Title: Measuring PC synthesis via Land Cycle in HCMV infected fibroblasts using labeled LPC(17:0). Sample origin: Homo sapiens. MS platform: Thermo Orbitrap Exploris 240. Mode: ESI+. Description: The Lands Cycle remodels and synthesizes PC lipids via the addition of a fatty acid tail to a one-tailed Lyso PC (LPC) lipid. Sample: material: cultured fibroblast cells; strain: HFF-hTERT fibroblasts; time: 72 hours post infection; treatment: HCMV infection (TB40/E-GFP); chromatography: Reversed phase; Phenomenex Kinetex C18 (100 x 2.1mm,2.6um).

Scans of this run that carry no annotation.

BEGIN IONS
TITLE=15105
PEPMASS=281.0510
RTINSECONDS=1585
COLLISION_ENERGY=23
281.0505 100
108.1236 55
93.0911 55
67.9073 56
END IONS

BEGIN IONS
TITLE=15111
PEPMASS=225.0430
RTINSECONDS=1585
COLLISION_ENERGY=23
225.0432 100
117.0527 18
59.9075 13
59.0653 13
50.8942 16
END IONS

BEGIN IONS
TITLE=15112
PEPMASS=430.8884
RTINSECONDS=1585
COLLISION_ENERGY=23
428.7155 30
413.9558 27
361.0260 100
360.0243 35
336.3676 29
150.9758 28
127.9125 26
58.9100 26
END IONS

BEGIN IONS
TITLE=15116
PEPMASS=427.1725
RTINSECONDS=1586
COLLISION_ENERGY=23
427.1723 100
348.0330 6
243.0726 6
202.0655 9
167.9513 6
END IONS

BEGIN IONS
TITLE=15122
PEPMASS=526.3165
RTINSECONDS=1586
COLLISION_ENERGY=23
441.2232 62
427.3848 52
339.7233 51
233.2017 52
202.0888 100
194.1009 53
152.1236 53
124.8477 55
98.9811 55
82.9375 51
END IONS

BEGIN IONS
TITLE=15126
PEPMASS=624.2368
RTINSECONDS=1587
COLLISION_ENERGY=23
275.6982 50
242.9403 52
239.0952 62
202.0886 100
191.8629 48
END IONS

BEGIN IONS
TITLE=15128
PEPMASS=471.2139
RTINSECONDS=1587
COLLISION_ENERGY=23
471.2148 100
435.6381 7
152.0763 7
78.3918 9
75.1460 8
73.3485 7
71.7914 7
65.5828 8
61.4769 9
51.7088 7
END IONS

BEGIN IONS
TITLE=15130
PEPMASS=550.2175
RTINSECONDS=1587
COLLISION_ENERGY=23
396.9261 85
295.7532 98
291.1779 93
237.2764 89
146.9774 93
105.8645 100
104.9159 88
END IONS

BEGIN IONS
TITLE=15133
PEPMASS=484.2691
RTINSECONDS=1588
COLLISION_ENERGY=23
484.2744 100
474.0512 13
380.1541 14
360.1144 12
355.7697 12
339.7786 12
291.6976 13
141.9915 12
89.0597 12
61.0779 13
END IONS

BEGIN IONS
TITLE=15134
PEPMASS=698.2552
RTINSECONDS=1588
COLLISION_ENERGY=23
680.9879 42
636.9722 42
369.1226 100
299.0610 46
295.1038 71
221.0841 61
190.0296 48
80.0655 42
END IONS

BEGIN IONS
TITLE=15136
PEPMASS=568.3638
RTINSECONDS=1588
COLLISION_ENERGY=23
479.5763 91
355.1659 99
320.6608 100
130.1321 98
END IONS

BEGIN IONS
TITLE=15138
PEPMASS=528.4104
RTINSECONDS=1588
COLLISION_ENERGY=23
528.4138 53
511.3837 100
448.1364 51
251.2318 51
218.1291 49
177.1118 60
133.0860 68
89.0599 66
83.8987 51
63.0339 58
END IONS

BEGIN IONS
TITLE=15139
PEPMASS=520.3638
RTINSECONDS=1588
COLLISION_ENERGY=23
385.3810 88
102.9822 84
93.9845 99
75.9085 100
END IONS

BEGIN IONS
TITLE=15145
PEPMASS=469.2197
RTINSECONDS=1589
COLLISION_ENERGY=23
469.2190 100
425.6764 7
377.7865 7
228.8327 8
103.8764 7
END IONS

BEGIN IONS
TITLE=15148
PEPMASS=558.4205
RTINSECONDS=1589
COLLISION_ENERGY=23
541.3942 100
374.2445 58
353.1930 58
108.0099 62
END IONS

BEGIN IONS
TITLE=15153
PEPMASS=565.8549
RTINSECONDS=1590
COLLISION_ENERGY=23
562.0212 48
478.5184 46
447.0795 48
377.0500 50
243.9594 55
215.2637 48
183.0685 51
165.0361 54
105.0698 100
88.9781 54
END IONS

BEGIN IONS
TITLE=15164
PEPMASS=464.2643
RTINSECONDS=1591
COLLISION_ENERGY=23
460.7655 96
244.0541 96
183.9086 82
62.9647 100
51.0278 91
END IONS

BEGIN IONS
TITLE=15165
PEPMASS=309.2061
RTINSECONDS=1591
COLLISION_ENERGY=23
309.2053 100
269.6496 44
200.6910 49
120.2816 49
106.2293 42
86.4565 49
66.1903 51
65.7225 48
63.6134 45
55.3814 44
END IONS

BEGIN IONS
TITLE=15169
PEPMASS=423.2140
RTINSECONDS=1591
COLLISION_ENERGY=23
423.2141 100
366.6560 2
345.3018 2
265.1618 2
147.1242 2
141.0094 2
89.0597 3
62.9417 2
END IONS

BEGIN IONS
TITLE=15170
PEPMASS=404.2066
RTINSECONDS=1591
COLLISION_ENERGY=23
177.9314 86
158.0368 84
136.8182 100
109.1501 76
67.8822 91
END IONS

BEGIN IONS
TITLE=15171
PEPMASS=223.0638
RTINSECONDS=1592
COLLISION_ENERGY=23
223.0636 100
151.1588 8
95.1088 8
85.0499 9
70.0412 8
68.0897 9
END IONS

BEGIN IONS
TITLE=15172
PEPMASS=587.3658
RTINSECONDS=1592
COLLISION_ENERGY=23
268.9438 72
180.0680 62
176.7835 67
133.0857 100
130.9084 63
105.9889 69
105.0699 98
END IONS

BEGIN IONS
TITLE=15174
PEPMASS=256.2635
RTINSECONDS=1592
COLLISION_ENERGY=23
256.2633 100
256.1850 1
END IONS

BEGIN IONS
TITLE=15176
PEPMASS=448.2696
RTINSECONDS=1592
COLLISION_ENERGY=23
419.5671 99
239.4008 100
169.1893 77
144.3986 82
124.3351 83
118.3563 94
95.3872 82
72.0263 78
62.9355 81
50.4008 80
END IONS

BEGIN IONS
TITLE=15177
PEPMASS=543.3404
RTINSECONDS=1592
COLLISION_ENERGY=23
418.9232 68
259.0237 62
109.1179 67
105.0699 100
END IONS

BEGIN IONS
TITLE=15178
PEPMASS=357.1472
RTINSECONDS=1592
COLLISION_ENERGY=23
357.1466 100
317.3955 8
312.6659 9
287.1974 11
107.9073 9
89.8903 9
END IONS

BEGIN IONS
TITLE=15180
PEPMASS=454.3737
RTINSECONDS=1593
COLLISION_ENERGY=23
437.3457 100
241.1542 74
213.7842 84
143.1094 73
83.0356 85
END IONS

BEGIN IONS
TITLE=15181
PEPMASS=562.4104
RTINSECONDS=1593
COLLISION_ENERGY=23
218.9897 58
202.0656 100
180.9073 67
148.1127 60
130.1461 77
103.1304 77
END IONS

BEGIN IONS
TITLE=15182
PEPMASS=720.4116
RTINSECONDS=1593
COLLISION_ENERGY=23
715.8600 63
615.0842 65
447.0909 62
413.1320 63
377.0767 60
318.7407 60
255.9894 64
219.0109 60
202.0655 100
177.1124 58
END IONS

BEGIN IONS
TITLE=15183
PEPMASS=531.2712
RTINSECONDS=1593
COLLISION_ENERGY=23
531.2712 100
498.6922 4
292.2194 5
242.5230 5
188.4549 5
91.3598 4
87.7678 5
84.7036 4
82.6003 4
60.2166 5
END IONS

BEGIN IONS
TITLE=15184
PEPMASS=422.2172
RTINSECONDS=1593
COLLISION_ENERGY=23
381.3510 83
282.8767 100
251.2899 99
143.8127 89
106.8704 81
88.9782 86
END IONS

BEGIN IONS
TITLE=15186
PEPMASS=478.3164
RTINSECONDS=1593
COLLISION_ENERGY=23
360.4856 96
344.4550 92
241.5285 86
176.2916 91
98.9436 91
73.4285 92
72.5607 92
63.2087 100
60.4284 91
54.1286 88
END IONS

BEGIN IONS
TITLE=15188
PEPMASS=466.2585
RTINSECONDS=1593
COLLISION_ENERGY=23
421.2463 93
394.9678 96
296.7093 87
150.1216 97
135.9256 91
67.0070 92
62.9100 90
58.0791 100
52.0243 93
50.0530 92
END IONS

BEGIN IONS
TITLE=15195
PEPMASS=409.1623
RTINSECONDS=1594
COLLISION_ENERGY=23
409.1617 100
285.5087 10
99.4357 7
92.1609 7
75.9885 9
72.2187 7
69.2926 7
57.1495 8
END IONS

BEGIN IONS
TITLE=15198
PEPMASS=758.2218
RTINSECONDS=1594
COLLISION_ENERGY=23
503.1065 60
429.0882 62
415.0367 46
359.0282 33
355.0699 46
299.0616 100
295.1039 11
281.0508 34
239.0951 17
221.0845 13
END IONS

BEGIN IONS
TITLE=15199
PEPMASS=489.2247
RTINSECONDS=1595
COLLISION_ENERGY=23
489.2254 100
436.8401 2
418.9940 2
404.4751 2
400.9864 3
382.3828 2
344.0836 2
342.3622 2
330.9428 2
164.8323 2
END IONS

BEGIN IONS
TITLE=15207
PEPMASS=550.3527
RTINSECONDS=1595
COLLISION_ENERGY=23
542.3729 100
466.7041 97
342.6577 85
237.1935 95
188.0974 92
65.0285 96
END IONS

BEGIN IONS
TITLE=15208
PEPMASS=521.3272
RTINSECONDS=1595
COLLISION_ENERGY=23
419.3257 90
384.6547 86
258.1970 91
222.0558 100
91.0613 75
83.0651 82
END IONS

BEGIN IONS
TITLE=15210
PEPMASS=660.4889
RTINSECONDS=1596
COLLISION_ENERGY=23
660.4931 56
643.4606 46
583.1147 31
493.2010 31
420.7367 32
229.2174 32
202.0657 61
177.1116 55
133.0859 76
89.0597 100
END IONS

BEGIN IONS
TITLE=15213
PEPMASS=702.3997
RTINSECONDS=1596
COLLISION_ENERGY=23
468.4611 54
454.9849 62
275.2423 52
177.1127 63
142.8188 61
133.0858 100
95.0223 53
93.9247 55
89.0754 50
89.0600 79
END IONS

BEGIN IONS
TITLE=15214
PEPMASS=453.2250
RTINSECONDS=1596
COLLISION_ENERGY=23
453.2243 100
371.8452 6
370.9517 5
328.1913 4
302.0578 4
202.0656 7
136.9799 5
END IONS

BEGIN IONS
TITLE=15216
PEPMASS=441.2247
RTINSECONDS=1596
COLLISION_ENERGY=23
441.2247 100
178.2209 2
92.8678 1
END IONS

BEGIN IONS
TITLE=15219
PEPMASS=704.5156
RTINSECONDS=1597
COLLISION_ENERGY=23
704.5151 49
586.6827 41
372.1687 35
245.7397 37
229.2162 42
184.0740 35
177.1123 60
133.0861 69
107.9669 43
89.0597 100
END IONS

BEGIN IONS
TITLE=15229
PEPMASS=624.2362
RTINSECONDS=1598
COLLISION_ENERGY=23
422.6679 97
329.2961 100
257.9066 89
85.9229 91
END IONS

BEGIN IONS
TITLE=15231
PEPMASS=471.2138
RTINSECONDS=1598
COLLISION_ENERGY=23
471.2140 100
266.1763 4
142.0425 4
94.0393 3
51.0422 3
END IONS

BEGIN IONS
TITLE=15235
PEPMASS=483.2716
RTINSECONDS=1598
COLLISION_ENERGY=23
467.3576 86
449.4717 43
406.8478 39
327.2024 46
177.1124 73
133.0864 71
100.0008 38
89.0597 100
END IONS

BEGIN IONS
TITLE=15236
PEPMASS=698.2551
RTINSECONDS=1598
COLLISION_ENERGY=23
563.0880 41
399.3660 41
399.3326 41
369.1227 62
363.2174 43
299.0624 69
295.1025 100
239.0947 93
221.0844 43
144.8483 43
END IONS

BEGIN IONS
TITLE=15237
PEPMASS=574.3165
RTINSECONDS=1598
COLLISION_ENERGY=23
559.5303 50
528.5434 40
154.8587 44
105.0700 100
END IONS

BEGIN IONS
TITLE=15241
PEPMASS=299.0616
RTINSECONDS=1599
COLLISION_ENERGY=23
299.0623 59
281.0511 26
245.0776 20
225.1273 100
178.0578 23
167.9464 19
130.9923 17
87.0246 17
75.0851 20
END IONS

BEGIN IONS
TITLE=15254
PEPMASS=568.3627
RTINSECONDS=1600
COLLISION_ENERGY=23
549.6863 89
479.6531 96
227.0826 87
100.8621 94
77.0503 100
END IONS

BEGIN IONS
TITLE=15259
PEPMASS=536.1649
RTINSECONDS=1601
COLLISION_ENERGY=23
503.1072 52
473.4496 22
415.0371 68
389.1444 30
359.0267 24
299.0616 100
281.0505 31
134.9417 25
END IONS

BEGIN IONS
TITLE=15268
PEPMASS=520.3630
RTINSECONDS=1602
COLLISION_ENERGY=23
371.3447 53
350.9666 53
338.3180 53
329.9108 53
218.1378 51
206.1742 50
202.0889 100
168.1308 50
116.8880 50
70.0876 54
END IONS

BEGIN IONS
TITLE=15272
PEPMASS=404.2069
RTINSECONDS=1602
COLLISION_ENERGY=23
395.3197 100
307.3841 94
168.9741 84
140.8625 84
END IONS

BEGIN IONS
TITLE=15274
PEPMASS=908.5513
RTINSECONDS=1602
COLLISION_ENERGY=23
908.5430 40
430.0864 34
429.0884 35
328.8780 38
191.9237 35
177.1131 35
133.0861 100
105.0698 40
END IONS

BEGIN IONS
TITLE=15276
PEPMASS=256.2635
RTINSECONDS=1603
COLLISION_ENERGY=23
256.2632 100
END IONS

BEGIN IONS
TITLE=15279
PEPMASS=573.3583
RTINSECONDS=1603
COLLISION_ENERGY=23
556.4148 47
229.8584 41
146.8325 39
133.0859 73
105.0699 67
89.9241 41
89.0597 100
74.9145 43
72.9743 47
69.0279 40
END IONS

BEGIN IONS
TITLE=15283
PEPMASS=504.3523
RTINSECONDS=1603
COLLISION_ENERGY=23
416.0359 100
257.3081 68
256.8294 77
97.8792 79
END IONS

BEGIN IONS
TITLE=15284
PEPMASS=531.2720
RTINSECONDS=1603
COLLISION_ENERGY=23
531.2709 100
393.3452 4
337.8261 5
89.0880 4
79.9660 4
END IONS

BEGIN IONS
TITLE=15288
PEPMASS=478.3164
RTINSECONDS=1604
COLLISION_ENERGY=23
329.9355 93
203.0695 82
194.9831 95
138.8400 100
130.9508 81
97.0395 85
87.0058 90
END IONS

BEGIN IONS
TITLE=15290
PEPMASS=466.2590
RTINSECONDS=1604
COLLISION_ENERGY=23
364.7245 82
298.2028 96
218.9210 100
131.8661 85
111.0404 89
97.0428 80
88.0018 95
65.0916 78
END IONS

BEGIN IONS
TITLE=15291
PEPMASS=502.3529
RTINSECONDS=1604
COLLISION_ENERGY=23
502.3542 69
415.0345 89
371.8112 53
299.0614 100
281.0514 48
265.8324 44
239.0551 40
194.9966 40
91.8817 40
73.8840 42
END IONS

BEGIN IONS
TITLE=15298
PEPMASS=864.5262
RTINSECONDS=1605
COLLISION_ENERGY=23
547.5555 48
409.0892 45
406.7784 50
141.1882 53
133.0860 100
105.0701 55
90.9976 45
END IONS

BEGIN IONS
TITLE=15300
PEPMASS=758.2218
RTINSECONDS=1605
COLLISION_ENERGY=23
503.1072 57
429.0884 65
415.0367 44
359.0280 32
355.0696 42
299.0617 100
281.0508 29
239.0951 20
221.0841 18
184.0738 13
END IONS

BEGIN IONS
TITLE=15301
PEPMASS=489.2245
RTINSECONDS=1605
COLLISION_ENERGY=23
489.2259 100
468.1940 2
447.2497 3
419.3943 3
400.9867 3
380.3329 2
298.0404 3
212.2503 2
210.8483 2
124.8835 2
END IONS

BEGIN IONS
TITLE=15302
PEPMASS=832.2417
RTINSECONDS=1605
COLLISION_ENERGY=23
711.7464 10
429.0898 22
415.0382 16
373.0812 12
359.0304 10
355.0703 100
299.0627 38
281.0524 14
239.0956 24
221.0846 23
END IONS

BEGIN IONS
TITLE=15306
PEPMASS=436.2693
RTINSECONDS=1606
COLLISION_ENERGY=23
376.8362 80
371.7282 78
351.0438 91
342.1777 90
212.9167 89
116.0557 78
100.8630 100
95.9373 79
69.0382 89
END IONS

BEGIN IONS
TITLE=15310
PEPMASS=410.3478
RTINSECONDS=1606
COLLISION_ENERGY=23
164.7652 92
127.1137 86
110.4585 80
79.4362 79
77.2606 80
72.2349 78
57.6685 100
56.3456 77
53.2335 84
END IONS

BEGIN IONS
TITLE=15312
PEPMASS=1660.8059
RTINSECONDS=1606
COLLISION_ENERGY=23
1226.5905 63
1141.2217 63
805.3831 56
357.1259 53
338.6012 54
292.1659 69
202.0887 100
171.7608 59
END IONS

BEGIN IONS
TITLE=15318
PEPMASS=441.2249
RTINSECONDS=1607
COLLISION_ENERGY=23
441.2245 100
346.7663 1
326.6760 1
133.0858 1
63.0031 1
END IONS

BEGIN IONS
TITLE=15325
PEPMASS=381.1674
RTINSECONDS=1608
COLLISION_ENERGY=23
381.1669 100
102.9253 2
102.9134 2
94.8736 2
87.0104 2
END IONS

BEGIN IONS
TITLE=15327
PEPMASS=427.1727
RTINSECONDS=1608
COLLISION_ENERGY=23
427.1724 100
247.2998 5
219.0569 5
191.1118 5
59.0326 5
52.9720 5
END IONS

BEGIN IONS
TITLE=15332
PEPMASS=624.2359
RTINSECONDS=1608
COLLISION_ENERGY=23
366.2934 80
162.8904 83
149.9496 85
133.0855 100
65.9541 82
END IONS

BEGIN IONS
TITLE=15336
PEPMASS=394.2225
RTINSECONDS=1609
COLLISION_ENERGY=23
288.9001 93
284.6899 99
276.3064 97
50.9593 100
END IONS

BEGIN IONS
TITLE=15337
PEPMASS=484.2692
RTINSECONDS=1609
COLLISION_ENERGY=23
484.2751 100
467.3589 13
408.7524 10
393.1918 10
225.0052 10
177.1121 10
133.9638 10
133.0858 28
85.1007 10
72.9653 11
END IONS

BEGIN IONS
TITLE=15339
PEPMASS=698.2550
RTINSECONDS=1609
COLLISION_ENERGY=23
626.4332 42
369.1222 97
322.0877 45
295.1026 80
284.0194 38
280.3319 39
246.2890 39
235.7299 41
221.0850 100
152.0900 49
END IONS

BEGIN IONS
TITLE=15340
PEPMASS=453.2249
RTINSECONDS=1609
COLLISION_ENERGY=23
453.2244 100
435.0527 12
277.2566 10
231.9518 9
126.9601 9
106.0587 11
END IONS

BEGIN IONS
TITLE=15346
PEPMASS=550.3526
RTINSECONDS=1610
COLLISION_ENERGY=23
483.2658 100
325.0375 85
298.7926 96
178.1102 83
120.9399 83
117.8697 78
117.0634 74
79.0137 92
END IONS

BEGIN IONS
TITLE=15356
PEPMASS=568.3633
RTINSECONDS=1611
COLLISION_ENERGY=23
267.7873 91
201.8669 96
193.8069 100
171.0800 90
166.0804 98
83.9946 88
END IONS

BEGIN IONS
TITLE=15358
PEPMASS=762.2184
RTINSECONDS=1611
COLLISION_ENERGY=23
685.1248 19
577.5181 72
417.0372 18
374.3830 20
301.0596 30
259.8946 16
184.0726 100
143.8795 18
85.9709 17
82.0926 16
END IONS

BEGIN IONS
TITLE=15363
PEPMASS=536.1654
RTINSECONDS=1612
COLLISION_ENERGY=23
511.4207 32
503.1076 39
299.0618 100
281.0508 42
200.9242 33
167.8288 32
71.0609 33
END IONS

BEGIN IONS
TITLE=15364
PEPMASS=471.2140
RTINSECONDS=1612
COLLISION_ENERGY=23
471.2130 100
405.7420 6
363.3403 5
263.2526 7
237.1339 5
144.9064 5
112.1452 5
71.0773 6
66.0060 6
55.0306 6
END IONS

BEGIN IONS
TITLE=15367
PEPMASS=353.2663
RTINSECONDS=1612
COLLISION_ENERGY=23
353.2663 100
335.0201 4
262.1939 4
250.1965 3
126.0170 4
59.0595 4
END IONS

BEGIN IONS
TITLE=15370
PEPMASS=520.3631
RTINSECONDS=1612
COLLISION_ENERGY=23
516.1412 81
487.5061 78
368.0688 100
302.9771 81
93.0275 78
73.9274 81
END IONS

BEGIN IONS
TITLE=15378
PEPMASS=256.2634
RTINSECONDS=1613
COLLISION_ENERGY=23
256.2631 100
END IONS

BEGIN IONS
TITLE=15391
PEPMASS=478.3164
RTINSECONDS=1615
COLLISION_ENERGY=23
421.4019 52
368.0391 60
354.7732 58
339.3743 58
321.3008 55
292.7145 51
261.8865 57
235.1572 63
202.0656 100
123.8500 51
END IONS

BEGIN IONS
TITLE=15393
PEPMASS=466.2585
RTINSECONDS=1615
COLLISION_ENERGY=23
342.8994 94
320.3653 93
315.2111 97
123.9172 100
END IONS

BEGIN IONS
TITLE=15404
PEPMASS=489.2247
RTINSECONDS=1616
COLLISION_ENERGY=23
489.2254 100
400.9848 3
261.7696 2
200.7855 2
199.7819 2
128.1242 2
END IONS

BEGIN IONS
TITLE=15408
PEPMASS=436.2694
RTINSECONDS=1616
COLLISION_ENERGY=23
302.3281 89
259.7104 100
241.0965 95
50.0400 81
END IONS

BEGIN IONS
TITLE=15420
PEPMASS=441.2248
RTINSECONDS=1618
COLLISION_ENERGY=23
441.2244 100
406.3151 1
306.2934 1
247.1311 1
232.2379 1
203.9065 1
182.7789 1
129.8577 1
77.0624 1
END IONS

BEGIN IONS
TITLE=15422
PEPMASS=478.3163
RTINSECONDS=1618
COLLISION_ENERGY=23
278.9667 94
264.0801 100
212.8378 75
81.8888 75
END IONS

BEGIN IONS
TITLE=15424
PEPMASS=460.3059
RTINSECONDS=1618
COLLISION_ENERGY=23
315.8478 97
314.6786 88
262.1149 81
254.7414 100
173.9174 91
143.1906 84
98.9328 98
89.9433 97
66.0771 85
END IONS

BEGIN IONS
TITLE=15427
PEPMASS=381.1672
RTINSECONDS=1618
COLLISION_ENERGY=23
381.1673 100
331.8837 2
294.1608 2
180.7998 2
118.0329 2
END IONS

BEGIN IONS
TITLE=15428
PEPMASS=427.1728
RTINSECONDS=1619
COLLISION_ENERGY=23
427.1727 100
312.4651 5
231.4057 5
162.6773 5
144.8874 4
64.8197 4
END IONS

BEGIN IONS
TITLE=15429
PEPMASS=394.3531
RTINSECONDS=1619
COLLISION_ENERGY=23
69.9772 96
54.0298 100
END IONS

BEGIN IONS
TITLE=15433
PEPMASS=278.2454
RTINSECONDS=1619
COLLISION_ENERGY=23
278.2454 100
162.0332 4
154.9658 4
80.9476 3
50.9347 4
END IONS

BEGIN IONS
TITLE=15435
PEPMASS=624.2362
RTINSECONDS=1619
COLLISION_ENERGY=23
579.1852 67
455.0083 65
374.2657 63
373.7332 64
341.3971 67
295.1028 100
221.0847 84
142.8385 63
92.1016 64
88.9782 66
END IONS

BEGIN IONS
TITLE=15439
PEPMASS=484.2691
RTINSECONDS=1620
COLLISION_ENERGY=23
484.2756 100
467.3572 13
449.7928 10
299.1266 10
203.7763 11
153.1713 10
119.0173 11
END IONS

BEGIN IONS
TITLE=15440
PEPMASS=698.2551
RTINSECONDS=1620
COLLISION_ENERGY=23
596.1360 50
577.8522 44
402.7218 61
369.1213 100
368.4332 46
295.1031 89
239.0951 61
221.0844 49
126.1101 49
80.0174 54
END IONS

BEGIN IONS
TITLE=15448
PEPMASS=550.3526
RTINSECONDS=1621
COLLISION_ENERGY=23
208.4495 85
151.9662 82
119.7920 80
113.4318 100
113.2346 91
100.4567 85
94.8308 90
65.4787 100
END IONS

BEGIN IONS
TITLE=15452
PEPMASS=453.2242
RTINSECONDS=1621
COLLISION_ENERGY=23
453.2248 100
210.9489 8
129.8238 9
63.0070 9
END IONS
